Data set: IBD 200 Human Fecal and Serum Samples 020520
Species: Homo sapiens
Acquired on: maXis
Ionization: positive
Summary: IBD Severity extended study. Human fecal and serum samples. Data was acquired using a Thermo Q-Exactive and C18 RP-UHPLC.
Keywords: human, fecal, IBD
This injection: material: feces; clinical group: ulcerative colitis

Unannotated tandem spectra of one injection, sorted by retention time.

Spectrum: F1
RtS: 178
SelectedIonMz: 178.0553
mz: [80.049, 81.033, 81.052, 108.044, 109.047, 162.016]
int: [1000, 131, 59, 398, 67, 72]

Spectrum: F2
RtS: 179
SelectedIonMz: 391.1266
mz: [108.044, 136.039, 137.041, 152.070, 178.050, 179.052, 196.060, 197.064]
int: [58, 430, 62, 53, 1000, 103, 606, 63]

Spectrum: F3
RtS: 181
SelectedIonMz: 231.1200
mz: [115.052, 117.060, 118.066, 130.064, 131.070, 142.066, 143.072, 144.076, 146.061, 154.063, 156.081, 157.088, 158.096, 159.099, 167.073, 168.080]
int: [52, 53, 94, 252, 40, 58, 1000, 156, 61, 121, 312, 112, 560, 88, 146, 335]

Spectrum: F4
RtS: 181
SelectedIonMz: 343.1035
mz: [223.088, 251.080, 263.082, 264.085, 279.076, 280.081, 307.071, 308.074, 309.076, 325.080]
int: [55, 51, 242, 59, 282, 77, 1000, 172, 57, 271]

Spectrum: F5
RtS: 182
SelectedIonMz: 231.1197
mz: [115.054, 117.057, 118.064, 129.071, 130.064, 131.072, 143.073, 144.077, 146.060, 154.064, 155.070, 156.080, 157.087, 158.095, 159.099, 167.072, 168.080, 169.085]
int: [157, 94, 109, 41, 417, 68, 1000, 200, 66, 218, 79, 417, 95, 799, 42, 200, 422, 56]

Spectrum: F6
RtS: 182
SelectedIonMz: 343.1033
mz: [223.086, 263.082, 264.084, 279.078, 280.077, 307.070, 308.074, 309.077, 325.082]
int: [48, 223, 48, 307, 68, 1000, 168, 45, 201]

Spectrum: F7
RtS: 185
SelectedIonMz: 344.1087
mz: [86.097, 120.043, 121.049, 133.049, 135.032, 148.039, 149.043, 166.050, 279.078, 307.071, 308.069]
int: [69, 226, 42, 55, 58, 1000, 82, 404, 62, 125, 97]

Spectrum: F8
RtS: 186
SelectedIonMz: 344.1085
mz: [120.044, 133.049, 148.038, 149.043, 166.049]
int: [191, 62, 1000, 92, 323]

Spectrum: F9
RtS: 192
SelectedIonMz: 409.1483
mz: [84.081, 87.060, 99.008, 159.055, 187.050, 227.091, 229.111, 255.088, 257.103, 272.067, 295.079, 301.093, 302.100, 303.104, 343.100, 347.069, 373.113, 391.126, 392.123, 393.136, 407.185]
int: [55, 46, 46, 51, 92, 78, 50, 55, 143, 66, 51, 988, 144, 51, 54, 84, 44, 1000, 140, 109, 59]

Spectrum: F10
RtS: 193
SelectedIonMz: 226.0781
mz: [65.038, 79.042, 80.014, 92.050, 93.055, 107.035, 120.044, 121.048, 135.031, 136.035, 148.039, 153.039, 166.050]
int: [67, 202, 89, 455, 42, 91, 907, 128, 483, 42, 1000, 58, 71]

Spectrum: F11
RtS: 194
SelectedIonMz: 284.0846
mz: [120.043, 135.031, 137.061, 148.038, 149.043, 166.049]
int: [332, 118, 55, 1000, 64, 177]

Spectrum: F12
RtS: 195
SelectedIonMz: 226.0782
mz: [65.039, 79.041, 80.012, 92.049, 104.049, 107.036, 120.044, 121.045, 135.031, 148.039, 149.041, 166.049]
int: [55, 128, 77, 287, 44, 96, 992, 45, 469, 1000, 95, 125]

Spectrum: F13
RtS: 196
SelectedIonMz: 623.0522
mz: [289.944, 331.953, 351.960, 353.954, 393.970, 413.976, 415.971, 455.987, 457.980, 475.996, 477.988, 540.006, 541.010, 558.018]
int: [43, 81, 54, 49, 197, 120, 108, 154, 61, 209, 367, 1000, 99, 312]

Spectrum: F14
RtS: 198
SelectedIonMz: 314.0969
mz: [92.049, 120.044, 148.039, 149.041, 166.049]
int: [57, 356, 1000, 83, 237]

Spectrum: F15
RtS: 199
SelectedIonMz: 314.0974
mz: [92.049, 120.044, 135.030, 148.039, 149.042, 166.049]
int: [97, 372, 49, 1000, 68, 269]

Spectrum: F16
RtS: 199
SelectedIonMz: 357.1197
mz: [265.059, 277.097, 293.090, 321.087, 322.090, 339.097]
int: [59, 188, 178, 1000, 183, 298]

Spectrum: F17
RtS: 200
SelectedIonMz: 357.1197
mz: [262.078, 265.060, 277.097, 293.095, 294.096, 321.087, 322.091, 323.089, 339.096]
int: [45, 50, 172, 236, 87, 1000, 173, 44, 284]

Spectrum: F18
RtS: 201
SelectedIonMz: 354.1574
mz: [130.066, 152.069, 154.083, 163.090, 168.041, 192.073, 212.136, 237.066, 265.057, 277.098, 293.092, 321.087, 322.089, 339.096, 340.097]
int: [43, 81, 49, 43, 43, 60, 43, 53, 157, 281, 201, 1000, 49, 214, 42]

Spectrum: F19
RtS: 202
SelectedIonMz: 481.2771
mz: [276.886, 309.163, 443.089]
int: [663, 728, 1000]

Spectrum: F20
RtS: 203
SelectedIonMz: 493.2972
mz: [91.054, 98.096, 100.076, 110.096, 112.111, 119.048, 120.055, 129.139, 155.118, 156.122, 212.175, 214.190, 229.202, 251.070, 252.071, 265.085, 266.091, 322.147, 393.221, 419.199, 450.236, 464.255, 476.253]
int: [58, 67, 84, 44, 69, 160, 103, 85, 300, 51, 87, 116, 177, 303, 79, 1000, 180, 44, 47, 54, 65, 112, 108]

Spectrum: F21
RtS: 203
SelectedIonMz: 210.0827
mz: [80.049, 81.031, 81.055, 84.958, 92.047, 108.044, 109.048, 111.982, 120.954, 122.947, 136.038, 137.047]
int: [648, 71, 106, 74, 61, 1000, 85, 78, 81, 68, 395, 54]

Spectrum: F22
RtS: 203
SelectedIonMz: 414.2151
mz: [86.094, 96.082, 108.045, 110.070, 124.077, 138.092, 139.092, 168.064, 200.069, 214.084, 227.120, 255.112, 255.281, 256.118, 257.093, 259.109, 260.090, 261.087, 267.069, 273.123, 274.125, 277.118, 377.066, 395.093]
int: [43, 42, 73, 45, 121, 526, 95, 67, 234, 45, 43, 340, 40, 74, 43, 43, 432, 45, 43, 1000, 261, 180, 60, 51]

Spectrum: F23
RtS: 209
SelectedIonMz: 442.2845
mz: [72.081, 107.049, 149.060, 205.133, 206.117, 207.120, 220.135, 223.144, 276.206, 277.190, 294.217, 425.245]
int: [114, 256, 84, 246, 1000, 132, 83, 49, 64, 115, 68, 61]

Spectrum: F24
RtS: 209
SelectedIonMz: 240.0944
mz: [79.041, 91.054, 93.072, 105.045, 106.065, 107.037, 118.064, 134.060, 135.031, 136.034, 144.048, 153.041, 162.055, 180.065, 181.068]
int: [408, 85, 48, 60, 532, 242, 50, 356, 1000, 174, 57, 174, 966, 114, 69]

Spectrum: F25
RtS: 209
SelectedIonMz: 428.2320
mz: [129.102, 136.075, 182.087, 213.104, 255.114, 256.116, 273.124, 274.127, 291.134]
int: [50, 42, 41, 48, 299, 75, 1000, 177, 41]

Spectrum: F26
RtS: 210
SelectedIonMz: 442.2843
mz: [72.081, 107.049, 149.059, 205.134, 206.117, 207.120, 220.132, 276.207, 277.193, 294.217, 425.243]
int: [143, 183, 76, 189, 1000, 159, 72, 62, 116, 48, 56]

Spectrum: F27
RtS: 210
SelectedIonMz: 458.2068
mz: [108.045, 124.076, 138.091, 139.093, 168.065, 226.049, 244.059, 258.078, 281.088, 286.071, 287.079, 299.103, 300.106, 301.083, 303.098, 304.082, 305.084, 317.112, 318.117, 319.115, 321.111]
int: [51, 182, 1000, 77, 88, 66, 59, 46, 48, 343, 63, 855, 264, 53, 144, 344, 88, 892, 251, 70, 173]

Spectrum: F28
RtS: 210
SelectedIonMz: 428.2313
mz: [108.047, 138.091, 182.079, 255.115, 256.113, 273.124, 274.125, 291.131]
int: [46, 74, 78, 201, 94, 1000, 271, 104]

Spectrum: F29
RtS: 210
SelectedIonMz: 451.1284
mz: [205.012, 311.062, 329.065, 413.087, 415.091, 416.093, 418.099, 433.104, 434.106, 436.325]
int: [59, 55, 186, 60, 1000, 279, 58, 552, 204, 59]

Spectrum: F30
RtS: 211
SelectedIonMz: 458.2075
mz: [86.095, 96.081, 108.045, 124.077, 138.091, 139.093, 168.067, 240.068, 281.092, 285.090, 286.069, 287.073, 299.103, 300.107, 301.108, 303.098, 304.080, 305.084, 317.113, 318.116, 321.108]
int: [42, 60, 72, 89, 837, 70, 52, 42, 149, 44, 374, 50, 1000, 273, 60, 186, 283, 106, 628, 107, 148]

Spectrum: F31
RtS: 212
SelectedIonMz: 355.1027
mz: [107.046, 235.083, 275.084, 291.081, 295.162, 319.070, 320.072, 321.076, 337.080, 338.083]
int: [46, 57, 108, 61, 48, 1000, 207, 98, 352, 52]

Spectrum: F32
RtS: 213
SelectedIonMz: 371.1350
mz: [265.059, 266.064, 291.111, 307.109, 335.102, 336.102, 353.114]
int: [75, 44, 186, 123, 1000, 181, 269]

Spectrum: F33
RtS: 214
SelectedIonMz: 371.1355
mz: [161.062, 237.067, 261.067, 265.059, 266.065, 291.112, 292.117, 307.107, 335.062, 335.102, 336.105, 353.112, 354.111]
int: [48, 46, 42, 137, 71, 175, 42, 195, 60, 1000, 161, 260, 45]

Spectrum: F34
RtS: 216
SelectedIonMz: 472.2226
mz: [124.074, 138.090, 182.079, 299.103, 300.103, 317.113, 318.116]
int: [61, 48, 54, 828, 149, 1000, 160]

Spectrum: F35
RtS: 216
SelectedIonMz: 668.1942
mz: [215.137, 231.127, 275.062, 377.073, 395.092, 396.088, 412.093, 413.097, 414.100, 479.108, 497.116, 498.124, 515.128, 516.131, 622.024]
int: [40, 41, 49, 101, 188, 58, 69, 480, 128, 54, 206, 148, 1000, 344, 237]

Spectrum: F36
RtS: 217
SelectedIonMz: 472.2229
mz: [124.076, 138.089, 177.054, 281.093, 298.070, 299.103, 300.104, 317.113, 318.119, 319.119, 335.123, 433.103, 451.112]
int: [54, 112, 44, 56, 79, 774, 150, 1000, 176, 49, 58, 51, 94]

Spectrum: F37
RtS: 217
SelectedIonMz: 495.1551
mz: [459.118, 460.120, 477.130, 478.134]
int: [1000, 235, 734, 148]

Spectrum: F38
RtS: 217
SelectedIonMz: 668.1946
mz: [220.070, 377.080, 391.087, 395.083, 413.099, 414.098, 441.128, 455.109, 497.119, 515.127, 516.132, 517.143, 527.702, 622.028, 666.205]
int: [44, 106, 44, 242, 414, 106, 52, 51, 192, 1000, 244, 76, 42, 258, 49]

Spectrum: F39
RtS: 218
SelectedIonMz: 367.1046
mz: [247.085, 259.089, 275.079, 276.083, 287.080, 288.097, 303.072, 331.070, 332.074, 335.104, 349.090]
int: [90, 88, 76, 42, 99, 44, 58, 1000, 242, 89, 217]

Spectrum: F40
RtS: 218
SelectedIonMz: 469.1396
mz: [86.096, 138.092, 182.080, 183.113, 206.118, 236.027, 238.056, 256.132, 271.102, 281.092, 298.071, 299.101, 299.146, 300.105, 316.081, 317.112, 318.115, 327.097, 335.122, 433.103, 434.101, 451.117, 452.115, 453.119]
int: [47, 89, 100, 95, 41, 40, 50, 44, 46, 113, 302, 868, 44, 161, 122, 1000, 118, 43, 77, 247, 125, 264, 81, 62]

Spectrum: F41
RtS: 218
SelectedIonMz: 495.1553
mz: [459.118, 460.123, 462.130, 477.128, 478.129, 480.144]
int: [1000, 260, 49, 649, 149, 45]

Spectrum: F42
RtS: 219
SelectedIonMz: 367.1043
mz: [151.073, 331.071, 332.082, 335.104, 349.082]
int: [49, 1000, 129, 118, 57]

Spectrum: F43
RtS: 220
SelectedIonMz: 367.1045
mz: [110.070, 195.080, 261.098, 305.090, 331.070, 332.074, 333.088, 334.091, 335.102, 349.080, 351.095, 352.102]
int: [54, 54, 53, 52, 218, 71, 1000, 84, 60, 54, 346, 59]

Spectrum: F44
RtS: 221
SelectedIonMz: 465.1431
mz: [86.096, 148.038, 164.036, 194.046, 253.163, 291.121, 297.050, 371.105, 429.108, 430.108, 431.120, 432.083, 443.156, 447.120, 448.120, 450.093]
int: [47, 80, 87, 49, 46, 51, 54, 57, 1000, 265, 86, 172, 47, 650, 256, 95]

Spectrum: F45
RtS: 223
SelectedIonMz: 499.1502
mz: [152.033, 240.064, 268.057, 286.068, 317.092, 335.102, 345.087, 346.090, 347.099, 363.097, 364.101, 381.108, 382.108, 393.106, 403.090, 421.103, 422.105, 435.121, 439.113, 445.106, 460.117, 463.110, 464.121, 478.138, 480.141, 481.126, 482.128]
int: [49, 64, 67, 103, 96, 48, 715, 196, 71, 1000, 232, 504, 87, 54, 89, 94, 59, 44, 62, 48, 52, 243, 93, 45, 43, 750, 287]

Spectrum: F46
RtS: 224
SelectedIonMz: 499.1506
mz: [160.039, 162.054, 178.050, 180.066, 268.058, 299.064, 345.085, 346.086, 361.078, 363.098, 364.099, 365.103, 381.105, 382.110, 403.093, 404.091, 421.104, 435.117, 439.116, 444.120, 445.112, 462.127, 463.115, 464.119, 480.141, 481.126, 482.125, 483.137]
int: [73, 160, 102, 270, 91, 137, 685, 104, 57, 1000, 215, 123, 359, 82, 78, 66, 115, 62, 78, 91, 92, 162, 319, 92, 211, 708, 95, 67]

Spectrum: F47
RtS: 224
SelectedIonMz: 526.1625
mz: [472.115, 473.110, 490.123, 491.129, 492.143, 508.134, 509.138, 510.141]
int: [109, 41, 733, 223, 56, 1000, 385, 75]

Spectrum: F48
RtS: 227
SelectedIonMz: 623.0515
mz: [269.937, 289.944, 331.955, 351.961, 393.971, 413.973, 415.973, 455.988, 457.982, 475.994, 477.990, 540.006, 541.006, 558.019]
int: [41, 50, 89, 60, 190, 109, 131, 166, 53, 178, 342, 1000, 93, 273]

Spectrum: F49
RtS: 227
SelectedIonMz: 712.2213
mz: [377.073, 378.071, 391.094, 395.089, 396.091, 409.105, 410.108, 426.105, 427.115, 428.116, 515.041, 541.147, 542.151, 559.155, 560.158, 561.164]
int: [157, 50, 94, 192, 80, 178, 77, 53, 702, 106, 58, 147, 61, 1000, 392, 75]

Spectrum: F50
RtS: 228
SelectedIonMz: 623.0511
mz: [289.942, 331.956, 351.958, 393.971, 413.978, 415.971, 455.986, 457.982, 475.992, 477.990, 478.987, 540.006, 541.007, 558.016]
int: [64, 77, 46, 184, 116, 112, 196, 44, 147, 320, 40, 1000, 108, 275]

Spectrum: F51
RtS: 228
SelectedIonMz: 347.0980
mz: [120.044, 123.081, 148.038, 149.042, 166.049, 167.050]
int: [185, 41, 1000, 161, 305, 63]
